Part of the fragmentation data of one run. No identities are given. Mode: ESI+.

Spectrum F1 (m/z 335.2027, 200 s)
TOP (over 70%) at m/z 149.0587.
HIGH (30 to 70%) at m/z 150.0593 167.0688 196.0741 245.0268 282.0368 295.0769 333.1395.
MID (10 to 30%) at m/z 137.0573 144.0795 169.0381 176.0716 189.0975 195.0357 267.1291 291.2639 306.9224 311.0922.

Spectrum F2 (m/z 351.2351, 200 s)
TOP (over 70%) at m/z 349.1684 349.2011.
HIGH (30 to 70%) at m/z 167.0779 183.0306 195.1191 197.0828 225.1073 239.0629 244.1220 269.9608 277.1098 285.0401 302.0582 323.1769 326.1254 327.1540 335.2151 349.1358.

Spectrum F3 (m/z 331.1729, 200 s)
TOP (over 70%) at m/z 149.0593.
MID (10 to 30%) at m/z 105.0342 137.0607 151.0699 210.0662 255.1023 277.1796 287.1280 313.1458.
LOW (up to 10%) at m/z 157.0631 169.1235 175.1021 181.0642 184.1055 238.1568 282.1252 300.0868 303.1373.

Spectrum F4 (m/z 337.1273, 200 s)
TOP (over 70%) at m/z 335.1822.
MID (10 to 30%) at m/z 93.0707 103.0502 136.0374 145.0598 153.0874 167.1126 195.0484 221.0791 233.0964 234.0749 245.1171 246.1549 257.0415 293.1163 294.0634 314.0558 335.3789.

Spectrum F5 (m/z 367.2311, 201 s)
TOP (over 70%) at m/z 365.1351.
MID (10 to 30%) at m/z 251.1262 365.1955.
LOW (up to 10%) at m/z 95.0880 124.8910 148.0034 193.1272 205.1292 209.0808 243.0982 243.1258 252.1332 262.0901 265.1376 283.2001 309.1682 310.1742 349.1973.

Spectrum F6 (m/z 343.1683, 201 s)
TOP (over 70%) at m/z 163.0751.
HIGH (30 to 70%) at m/z 105.0336.
MID (10 to 30%) at m/z 106.0336 164.0788 263.1212.
LOW (up to 10%) at m/z 109.0678 123.0491 137.0504 171.0918 181.0407 189.0812 203.0839 261.0995 264.1155 307.1839 309.1035 313.1122 316.0781.

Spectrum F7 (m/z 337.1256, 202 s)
TOP (over 70%) at m/z 335.1818.
MID (10 to 30%) at m/z 160.9931 170.1491 171.1049 173.1160 181.1144 193.0444 205.1007 209.0492 215.0659 215.1329 216.0818 217.1031 218.0945 221.0777 229.1637 241.9584 275.1703.

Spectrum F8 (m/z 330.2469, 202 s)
TOP (over 70%) at m/z 149.0602.
HIGH (30 to 70%) at m/z 105.0328.
MID (10 to 30%) at m/z 107.0855 167.1460 234.0902 328.1322.
LOW (up to 10%) at m/z 105.0725 110.0710 115.0556 132.0983 155.1461 181.0695 211.0867 219.1352 257.1914 259.1786 260.0821 267.0903.

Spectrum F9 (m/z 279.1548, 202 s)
TOP (over 70%) at m/z 211.0754.
HIGH (30 to 70%) at m/z 105.0309 131.0491 199.0770 212.0790 225.0900 237.0924.
MID (10 to 30%) at m/z 117.0720 123.0475 141.0708 145.0622 149.0234 165.0737 223.0869 226.1022 232.1684 238.0917 251.1053.

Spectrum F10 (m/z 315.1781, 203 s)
TOP (over 70%) at m/z 279.1376.
HIGH (30 to 70%) at m/z 149.0599.
MID (10 to 30%) at m/z 105.0333 211.0770 212.0802 225.0904 237.0897 280.1378.
LOW (up to 10%) at m/z 107.0497 115.0530 143.0860 150.0610 167.1426 199.0756 210.0701 241.0855 253.1210 297.1527.

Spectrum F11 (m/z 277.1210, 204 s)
TOP (over 70%) at m/z 123.1131 124.0259 133.0989 147.9236 177.1683 180.0701 207.1332 213.1108 213.1717 215.1411 223.1267 225.1122 235.1164 237.0564 249.1180 257.2455 260.0788 261.1252.

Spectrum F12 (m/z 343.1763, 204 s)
TOP (over 70%) at m/z 163.0747.
HIGH (30 to 70%) at m/z 105.0333.
MID (10 to 30%) at m/z 164.0772.
LOW (up to 10%) at m/z 122.0739 125.0555 143.1051 179.1056 201.1616 211.1372 224.1258 225.1181 245.0767 267.1895 301.0844 315.1137 324.6548 332.1459 341.1532.

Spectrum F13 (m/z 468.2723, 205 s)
TOP (over 70%) at m/z 217.1073.
HIGH (30 to 70%) at m/z 173.0800 261.1299 433.2063.
MID (10 to 30%) at m/z 111.0434 113.0603 155.0690 235.1184 323.1686 327.1464 345.1523 389.1805 434.2077 451.2146.
LOW (up to 10%) at m/z 108.0238 127.0760 174.0860 452.2189.

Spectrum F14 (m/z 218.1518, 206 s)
TOP (over 70%) at m/z 201.1120.
HIGH (30 to 70%) at m/z 111.0441.
MID (10 to 30%) at m/z 129.0552 183.1022 202.1154.
LOW (up to 10%) at m/z 95.1327 101.0607 105.0307 112.0499 123.0806 130.0574 147.0649 165.0882 173.0768 178.9966 185.0132 188.0546 218.1532.

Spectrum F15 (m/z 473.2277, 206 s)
TOP (over 70%) at m/z 249.1467.
HIGH (30 to 70%) at m/z 127.0760 139.0083 146.9724 159.0338 160.9881 168.9995 180.0516 194.0652 223.1417 271.1252 275.1308 371.1227 375.1225 380.1107 381.1212 431.1314 459.2280.

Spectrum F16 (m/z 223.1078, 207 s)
TOP (over 70%) at m/z 161.1016 183.0898.
HIGH (30 to 70%) at m/z 93.0708 105.0354 107.0896 125.0989 137.9668 139.1159 149.1304 167.1126 179.1163 180.0702 181.1203 201.0968 210.1056 213.0963 217.1207 221.0319.

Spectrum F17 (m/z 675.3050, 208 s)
TOP (over 70%) at m/z 151.0396.
HIGH (30 to 70%) at m/z 313.0916 337.1075 365.1338.
MID (10 to 30%) at m/z 137.0598 152.0397 169.0489 314.0934.
LOW (up to 10%) at m/z 149.0596 163.0743 181.0487 295.0796 295.1317 327.1601 331.2153 335.1845 345.1684 366.1337.

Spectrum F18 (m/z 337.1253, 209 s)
TOP (over 70%) at m/z 335.1833.
HIGH (30 to 70%) at m/z 151.0415 231.1818.
MID (10 to 30%) at m/z 107.0629 127.1140 130.0684 221.0703 228.0453 235.1439 239.1028 241.1734 243.1082 251.0739 253.0975 275.2594 322.2447 335.1096 335.1472.

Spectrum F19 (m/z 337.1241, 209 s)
TOP (over 70%) at m/z 335.1815.
MID (10 to 30%) at m/z 121.0633 129.0876 143.0361 153.0013 167.1023 172.0789 194.1648 195.0885 203.1462 208.9917 210.0998 222.0706 253.0658 292.0925 294.1623 319.1930 321.2139.

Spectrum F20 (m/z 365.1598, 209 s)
TOP (over 70%) at m/z 243.1011 363.1847.
HIGH (30 to 70%) at m/z 95.0492 99.0429 121.0545 148.0735 173.1317 179.0710 191.0906 197.0709 200.0689 205.1320 209.0578 217.0942 275.0845 279.1159 297.0853 326.2331.

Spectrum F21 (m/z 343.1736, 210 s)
TOP (over 70%) at m/z 163.0750.
HIGH (30 to 70%) at m/z 105.0339.
MID (10 to 30%) at m/z 164.0769.
LOW (up to 10%) at m/z 106.0357 113.1018 124.1211 127.0692 141.0536 153.0555 155.1053 157.0889 188.0709 221.1530 256.1322 273.1389 292.1944 311.2210 323.1805.

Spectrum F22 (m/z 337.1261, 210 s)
TOP (over 70%) at m/z 335.1829.
MID (10 to 30%) at m/z 128.0573 133.0553 144.0056 195.0579 201.1334 203.1518 214.1220 229.1575 230.0675 234.1113 237.0594 244.0939 254.1296 275.0943 291.1250 293.1911 315.2266.

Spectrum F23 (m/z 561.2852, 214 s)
TOP (over 70%) at m/z 249.0898 249.1358 349.1891 365.1318.
HIGH (30 to 70%) at m/z 121.0283 141.0928 154.9901 203.0726 279.1924 281.8666 289.1571 321.1962 337.1068 350.2066 353.1561 481.6957 489.4861 491.4941.

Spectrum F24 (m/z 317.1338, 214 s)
TOP (over 70%) at m/z 149.0597.
HIGH (30 to 70%) at m/z 150.0614.
MID (10 to 30%) at m/z 105.0329 106.0367 211.0693 315.1786.
LOW (up to 10%) at m/z 105.0704 123.0819 133.1035 140.0202 185.0373 200.1055 221.1679 227.0166 227.1035 282.2119 298.2036 300.2191.

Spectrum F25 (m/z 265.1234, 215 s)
TOP (over 70%) at m/z 173.0602 205.0859.
HIGH (30 to 70%) at m/z 190.0623 217.0871.
MID (10 to 30%) at m/z 102.0460 115.0543 117.0717 128.0609 145.0667 147.0465 156.0587 167.0715 191.0654 203.0690 206.0872 218.0892 235.0994.
LOW (up to 10%) at m/z 174.0639.

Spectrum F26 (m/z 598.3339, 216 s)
TOP (over 70%) at m/z 184.0729.
MID (10 to 30%) at m/z 109.1052 151.0792 173.1082 185.0782 186.0818 187.0758 226.1008 281.1594 305.8332 337.0981 409.3345 484.6766 516.1642 566.4645 568.1411 596.1998 596.3472.

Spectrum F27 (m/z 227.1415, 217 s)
TOP (over 70%) at m/z 163.1109 209.1160.
MID (10 to 30%) at m/z 95.0853 121.1006 135.1178 149.0590 164.1182 181.1230 210.1239.
LOW (up to 10%) at m/z 105.0309 107.0853 121.0669 145.9345 150.0608 173.0951 182.1359 189.1249 207.1360.

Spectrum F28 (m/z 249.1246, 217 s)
TOP (over 70%) at m/z 247.1305.
HIGH (30 to 70%) at m/z 94.0651 127.0513 134.9427 137.0946 139.0408 139.0807 160.8215 166.0553 171.0970 185.1294 191.1346 197.0147 217.0679 229.0553 231.1757 234.1449 245.1016.

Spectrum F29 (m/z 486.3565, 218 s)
TOP (over 70%) at m/z 103.0757 177.1109 469.2969.
HIGH (30 to 70%) at m/z 93.0477 117.0842 123.0425 137.0970 147.1012 160.9855 161.1167 229.1516 242.0852 249.1117 323.1984 375.6540 452.3044 468.3109 470.3051.

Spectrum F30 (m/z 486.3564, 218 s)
TOP (over 70%) at m/z 134.0571 163.1090 173.1154 233.0856 261.1070 309.1419 337.0997 447.1347 483.2050.
HIGH (30 to 70%) at m/z 127.0736 137.0992 148.1098 191.0603 274.0203 299.1485 331.1935 383.0973 453.2859.

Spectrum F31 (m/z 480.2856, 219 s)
TOP (over 70%) at m/z 283.1698.
HIGH (30 to 70%) at m/z 189.1242 284.1720.
MID (10 to 30%) at m/z 107.0488 163.0582 248.0395 307.1698 349.1821 477.2851.
LOW (up to 10%) at m/z 147.0783 167.0508 233.0538 249.1399 261.0930 265.0760 305.1623 462.2463 477.2225.

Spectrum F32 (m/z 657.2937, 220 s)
TOP (over 70%) at m/z 181.0489.
MID (10 to 30%) at m/z 107.0484 153.0563 155.0668 171.0657 182.0521 191.0713 211.1253 301.8542 321.1520 327.7863 339.1524 343.1027 351.2155 441.0214.
LOW (up to 10%) at m/z 133.0648 154.8960 201.0847.

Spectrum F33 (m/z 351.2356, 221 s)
TOP (over 70%) at m/z 349.1966.
HIGH (30 to 70%) at m/z 349.1606.
MID (10 to 30%) at m/z 109.0595 151.0425 174.1351 179.1082 180.1022 190.0914 191.1373 196.0757 216.1139 250.0823 256.0891 261.1477 275.1559 313.2986 335.1773 349.2620.

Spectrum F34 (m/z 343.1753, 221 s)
TOP (over 70%) at m/z 163.0756.
HIGH (30 to 70%) at m/z 105.0331.
MID (10 to 30%) at m/z 164.0769 309.2143.
LOW (up to 10%) at m/z 108.0196 123.0800 125.0555 165.0805 199.1278 238.0984 260.0339 261.1638 267.1675 291.1673 320.0817 327.1711 328.2077 341.1972.

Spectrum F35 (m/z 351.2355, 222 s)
TOP (over 70%) at m/z 263.0952 349.1636.
HIGH (30 to 70%) at m/z 118.9461 127.1095 149.0939 179.1321 187.1150 213.1223 217.0825 249.0897 261.1219 265.1407 284.1209 319.3102 323.1197 328.1284 333.2956 349.2000.

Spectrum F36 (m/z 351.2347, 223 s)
TOP (over 70%) at m/z 349.1965.
HIGH (30 to 70%) at m/z 349.1559.
MID (10 to 30%) at m/z 129.0695 129.0943 131.0332 133.1011 134.0870 137.0945 163.0734 215.1386 235.0889 243.0884 243.1814 259.1624 275.2031 277.2122 333.3063 335.2198.

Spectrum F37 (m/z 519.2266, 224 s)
TOP (over 70%) at m/z 131.0832 271.1052 282.0166 498.4952.
HIGH (30 to 70%) at m/z 108.0898 111.0682 173.0897 229.0913 237.9818 284.8754 357.2367 370.0368 435.1533 458.2352 500.1782 507.4935 517.2744 517.3254.

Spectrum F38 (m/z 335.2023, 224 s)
TOP (over 70%) at m/z 149.0608 222.0754.
HIGH (30 to 70%) at m/z 105.0334 119.0914 133.1034 138.0601 150.0619 151.0644 179.0017 182.0553 199.1502 243.0419 251.1115 259.0888 275.1767 299.1794 301.1084 333.1707.

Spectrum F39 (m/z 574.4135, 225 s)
TOP (over 70%) at m/z 365.1349.
HIGH (30 to 70%) at m/z 103.0764 337.1018 366.1348.
MID (10 to 30%) at m/z 137.0945 147.0999 155.1075 186.1018 191.1015 201.1277 217.1439 218.1442 253.0625 261.1112 262.1124 265.1666 348.8644 392.2384.

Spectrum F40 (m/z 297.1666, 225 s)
TOP (over 70%) at m/z 237.0911 279.1371.
HIGH (30 to 70%) at m/z 194.0710 199.0741 218.0726 219.0812 223.0737 280.1414.
MID (10 to 30%) at m/z 189.0705 190.0741 205.0644 209.1169 211.0760 213.0909 250.0968 257.2480 261.1265 295.1850.

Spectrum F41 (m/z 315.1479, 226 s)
TOP (over 70%) at m/z 149.0594.
HIGH (30 to 70%) at m/z 105.0344.
MID (10 to 30%) at m/z 98.0186 150.0618 165.0689 181.0702 191.0852 204.0881 209.1176 211.0757 213.0954 261.1295 279.1382 297.1481.
LOW (up to 10%) at m/z 106.0340 107.0538 178.0771 209.0969.

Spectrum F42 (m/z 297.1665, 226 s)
TOP (over 70%) at m/z 279.1380.
HIGH (30 to 70%) at m/z 237.0903.
MID (10 to 30%) at m/z 99.0804 128.0601 165.0716 189.0717 199.0743 205.0648 209.1185 211.0732 218.0732 223.0756 233.1327 238.0963 251.1120 257.2457 261.1243 280.1395.

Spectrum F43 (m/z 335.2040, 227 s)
TOP (over 70%) at m/z 149.0580.
HIGH (30 to 70%) at m/z 105.0296 150.0629 178.0188 179.0896 210.1574 251.1683 253.1812 296.0750 333.1380.
MID (10 to 30%) at m/z 105.0724 165.0881 193.1189 201.0544 209.0807 221.0702 237.1084 315.0995.

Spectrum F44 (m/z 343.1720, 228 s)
TOP (over 70%) at m/z 163.0756.
HIGH (30 to 70%) at m/z 105.0341.
MID (10 to 30%) at m/z 123.0844 131.0879 164.0751 189.1262 311.2149 326.2245 341.2634.
LOW (up to 10%) at m/z 155.1065 159.1265 165.0937 183.1013 233.1207 233.2043 237.1024 272.1212 310.2351.

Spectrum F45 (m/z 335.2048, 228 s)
TOP (over 70%) at m/z 149.0581 333.1658.
HIGH (30 to 70%) at m/z 105.0329 117.0949 150.0654 151.0596 152.1148 169.0925 179.0630 207.0674 213.0934 222.0762 236.0076 282.0703 299.2174 305.0965 320.6761 333.2028.

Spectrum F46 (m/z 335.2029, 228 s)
TOP (over 70%) at m/z 149.0622 150.0646.
HIGH (30 to 70%) at m/z 333.1660 333.2018.
MID (10 to 30%) at m/z 109.1052 151.0657 151.1037 177.1234 193.1024 215.0647 224.1407 227.2024 261.0610 279.2290 281.0827 282.1338 299.1383 315.1421.

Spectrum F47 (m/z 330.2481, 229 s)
TOP (over 70%) at m/z 149.0595.
HIGH (30 to 70%) at m/z 105.0345 209.1180 295.1928.
MID (10 to 30%) at m/z 150.0628 177.1683 210.0999 225.1152 277.1844 289.1185 296.1969 328.2451.
LOW (up to 10%) at m/z 125.0622 164.1137 213.0992 232.1805 274.7055 275.1605.

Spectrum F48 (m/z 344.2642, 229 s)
TOP (over 70%) at m/z 163.0754.
HIGH (30 to 70%) at m/z 105.0339.
MID (10 to 30%) at m/z 164.0787 311.2196.
LOW (up to 10%) at m/z 133.0989 137.0993 149.0954 161.1344 165.0856 167.9645 189.0184 216.1841 251.1997 257.1850 276.1984 293.2087 311.1871 326.2349.

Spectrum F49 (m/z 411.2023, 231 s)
TOP (over 70%) at m/z 217.0838.
MID (10 to 30%) at m/z 223.0809.
LOW (up to 10%) at m/z 105.0326 160.9913 197.0098 215.0238 218.0869 219.0896 224.0835 225.0775 232.0853 305.0604 311.1204 312.1235 351.1447.

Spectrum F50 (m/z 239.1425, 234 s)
TOP (over 70%) at m/z 163.0756.
HIGH (30 to 70%) at m/z 105.0340.
MID (10 to 30%) at m/z 164.0788.
LOW (up to 10%) at m/z 91.0508 95.0880 106.0366 109.1030 147.0566 165.0787 184.1242 199.1558 220.0632 223.1563.

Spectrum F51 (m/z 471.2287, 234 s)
TOP (over 70%) at m/z 309.1486.
HIGH (30 to 70%) at m/z 233.0738 261.1067.
MID (10 to 30%) at m/z 125.0643 143.0812 148.0517 185.1076 204.0881 234.0826 241.1053 278.2826 289.0724 309.1942 310.1504 356.0989.
LOW (up to 10%) at m/z 189.0893 292.1637 377.1968.

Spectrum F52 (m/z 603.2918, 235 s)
TOP (over 70%) at m/z 365.1361.
HIGH (30 to 70%) at m/z 366.1397.
MID (10 to 30%) at m/z 261.1102 524.2999.
LOW (up to 10%) at m/z 110.0699 151.0393 177.0623 220.8514 227.0521 289.8504 298.2549 325.1923 339.0116 356.2077 357.1991 477.0720 495.3230 568.7095.

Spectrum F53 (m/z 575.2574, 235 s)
TOP (over 70%) at m/z 337.1066.
HIGH (30 to 70%) at m/z 365.1336.
MID (10 to 30%) at m/z 143.1074 261.1087 338.1057 366.1479 573.3088.
LOW (up to 10%) at m/z 92.0606 175.1151 182.1089 184.0918 213.1484 251.1651 265.1762 335.1493 448.1484 477.6932 557.3176.

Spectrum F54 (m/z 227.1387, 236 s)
TOP (over 70%) at m/z 149.0612.
HIGH (30 to 70%) at m/z 105.0339 145.9290 209.1580.
MID (10 to 30%) at m/z 123.0800 143.0504 149.1352 150.0618 152.1197 157.1113 159.0262 163.9384 165.1265 174.1273 191.1841 209.1165 211.0953 218.1214.

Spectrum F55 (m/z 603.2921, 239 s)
TOP (over 70%) at m/z 365.1360.
HIGH (30 to 70%) at m/z 261.1081 366.1364.
LOW (up to 10%) at m/z 100.0448 105.0684 109.0637 111.0830 121.1049 130.0713 131.0879 167.0747 243.1072 262.1135 311.1274 367.1399 370.2015 394.1114 487.1705.

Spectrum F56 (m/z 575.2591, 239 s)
TOP (over 70%) at m/z 337.1045.
HIGH (30 to 70%) at m/z 261.1075.
MID (10 to 30%) at m/z 338.1078 340.0703 358.0801.
LOW (up to 10%) at m/z 137.0946 160.9869 163.0874 193.0637 193.1300 208.0700 262.1140 280.0968 297.0853 336.2352 341.2597 362.8774 523.3491.

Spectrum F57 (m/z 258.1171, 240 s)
TOP (over 70%) at m/z 163.0755.
HIGH (30 to 70%) at m/z 105.0334 239.1267.
MID (10 to 30%) at m/z 164.0784 240.1305.
LOW (up to 10%) at m/z 106.0362 160.9907 165.0789 179.0010 197.0106.

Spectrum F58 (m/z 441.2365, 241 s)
TOP (over 70%) at m/z 211.0923 439.2210.
HIGH (30 to 70%) at m/z 89.0410 105.0357 129.0672 139.0712 217.0355 233.1813 250.1011 257.0509 261.1090 264.1089 269.0694 303.1579 406.2585 410.2621 425.1736 438.2897.

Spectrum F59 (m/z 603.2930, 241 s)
TOP (over 70%) at m/z 365.1352.
MID (10 to 30%) at m/z 261.1075 365.1923 366.1391 601.2494.
LOW (up to 10%) at m/z 185.0725 225.1419 228.1893 259.0931 265.0953 281.1325 336.1475 367.1381 367.1966 466.2549 483.7268 484.7068 486.0079.

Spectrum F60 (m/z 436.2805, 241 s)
TOP (over 70%) at m/z 433.2079 434.2097.
MID (10 to 30%) at m/z 155.0693 156.0735 231.1210 389.1794 390.1859.
LOW (up to 10%) at m/z 111.0410 113.0571 127.0750 173.0846 217.1080 218.1195 227.1305 245.1368 309.1243 401.2169 402.2208.

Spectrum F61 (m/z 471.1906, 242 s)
TOP (over 70%) at m/z 233.0786 261.1075.
HIGH (30 to 70%) at m/z 99.0825 148.0566 152.1098 160.9880 161.0586 197.0101 197.9567 200.0127 215.0250 221.0791 244.0677 316.1028 348.1704 354.1057 416.1166 455.3415.

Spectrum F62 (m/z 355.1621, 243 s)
TOP (over 70%) at m/z 236.0799.
MID (10 to 30%) at m/z 258.1026.
LOW (up to 10%) at m/z 145.0184 151.0719 155.0706 169.0822 171.0970 173.0846 179.0551 214.0887 229.0752 237.0835 238.0781 244.1013 255.0498 273.0634 274.0731 321.1677.

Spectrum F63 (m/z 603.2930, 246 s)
TOP (over 70%) at m/z 365.1356.
HIGH (30 to 70%) at m/z 261.1083.
MID (10 to 30%) at m/z 366.1363.
LOW (up to 10%) at m/z 75.9301 98.0699 131.0857 198.1192 203.1293 251.0236 262.1113 263.1600 267.1586 291.1603 367.1411 461.2029 461.2798 487.7765 488.0400.

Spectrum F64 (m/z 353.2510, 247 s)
TOP (over 70%) at m/z 351.2116.
HIGH (30 to 70%) at m/z 195.1330.
MID (10 to 30%) at m/z 124.0835 139.0056 145.1077 173.0872 185.0942 230.0223 235.0890 247.0791 261.0995 281.1526 285.9135 289.1072 297.2327 336.2242 336.2534 351.1770.

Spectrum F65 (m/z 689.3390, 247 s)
TOP (over 70%) at m/z 107.0484 149.0551 354.2405 434.2291 471.2359 473.1925 514.3137 638.3910 686.3544.
HIGH (30 to 70%) at m/z 111.0704 173.0977 221.1264 308.1778 369.2419 448.8266 469.2267 556.0400 606.6984.

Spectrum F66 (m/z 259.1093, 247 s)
TOP (over 70%) at m/z 106.0346.
HIGH (30 to 70%) at m/z 127.0781 145.0167 155.1015 163.0760 164.0804 165.0830 185.1321 201.0263 208.0815 217.1265 223.9115 225.1436 231.9987 234.1114 241.1950 243.9014 257.2391.

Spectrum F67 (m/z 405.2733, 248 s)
TOP (over 70%) at m/z 387.2361.
HIGH (30 to 70%) at m/z 217.1424 388.2393.
MID (10 to 30%) at m/z 171.1012 189.1118 218.1445 227.1282 245.1372 369.2262.
LOW (up to 10%) at m/z 125.0955 190.1120 199.1343 228.1252 246.1462 280.1234 293.2164 370.2280 403.2161.

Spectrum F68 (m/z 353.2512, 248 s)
TOP (over 70%) at m/z 351.2116.
MID (10 to 30%) at m/z 121.1027 139.0244 150.1373 181.1042 197.1016 207.0931 209.1297 226.1276 258.0939 277.1793 278.0937 299.1889 309.1879 319.1914 319.2285 324.1034 351.1784.

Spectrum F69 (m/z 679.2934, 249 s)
TOP (over 70%) at m/z 365.1353.
HIGH (30 to 70%) at m/z 337.1016.
MID (10 to 30%) at m/z 174.1116 353.2404 363.1805 366.1309 455.2991 467.2648 579.5917 601.1086.
LOW (up to 10%) at m/z 109.0314 146.0794 223.1369 255.1609 338.1053 591.3547 654.6311 664.8557.

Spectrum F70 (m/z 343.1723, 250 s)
TOP (over 70%) at m/z 163.0745.
MID (10 to 30%) at m/z 105.0325 164.0789 165.0828 267.1605.
LOW (up to 10%) at m/z 126.1005 134.0871 135.1182 167.1177 193.0858 209.1255 271.1661 289.1959 293.0482 301.0948 302.0236 341.0908 341.2543.

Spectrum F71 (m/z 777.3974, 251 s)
TOP (over 70%) at m/z 117.0685 129.0687 209.0807 219.1273 689.2971.
HIGH (30 to 70%) at m/z 115.0854 133.0644 135.0859 199.1194 340.0376 351.2044 370.1440 493.1617 552.2673 643.4008 648.3378 652.9582 750.7507.

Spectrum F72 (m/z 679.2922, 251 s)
TOP (over 70%) at m/z 365.1370.
HIGH (30 to 70%) at m/z 337.1031 338.1049 366.1375.
MID (10 to 30%) at m/z 109.0657 333.2012.
LOW (up to 10%) at m/z 99.0786 107.0505 127.0759 131.0856 156.1333 167.1125 208.0728 258.1149 365.2029 372.8190 389.7302 458.2694.

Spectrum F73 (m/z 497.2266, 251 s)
TOP (over 70%) at m/z 261.1089.
MID (10 to 30%) at m/z 99.0429 259.0935 262.1171 495.3278.
LOW (up to 10%) at m/z 117.0734 125.1000 133.0988 165.0907 174.0695 177.1286 235.1103 245.1887 265.1148 337.1072 385.1628 437.1828 495.2530.

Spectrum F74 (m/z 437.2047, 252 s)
TOP (over 70%) at m/z 377.1537.
HIGH (30 to 70%) at m/z 133.1027 235.1327 378.1670 435.2722.
MID (10 to 30%) at m/z 115.0620 121.0983 132.0549 139.0830 147.1145 168.0701 181.0774 183.0359 209.1124 231.1787 311.1133 434.2290 435.2395.

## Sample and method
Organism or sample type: Homo sapiens
Mass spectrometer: maXis
Material: skin swab
Dataset: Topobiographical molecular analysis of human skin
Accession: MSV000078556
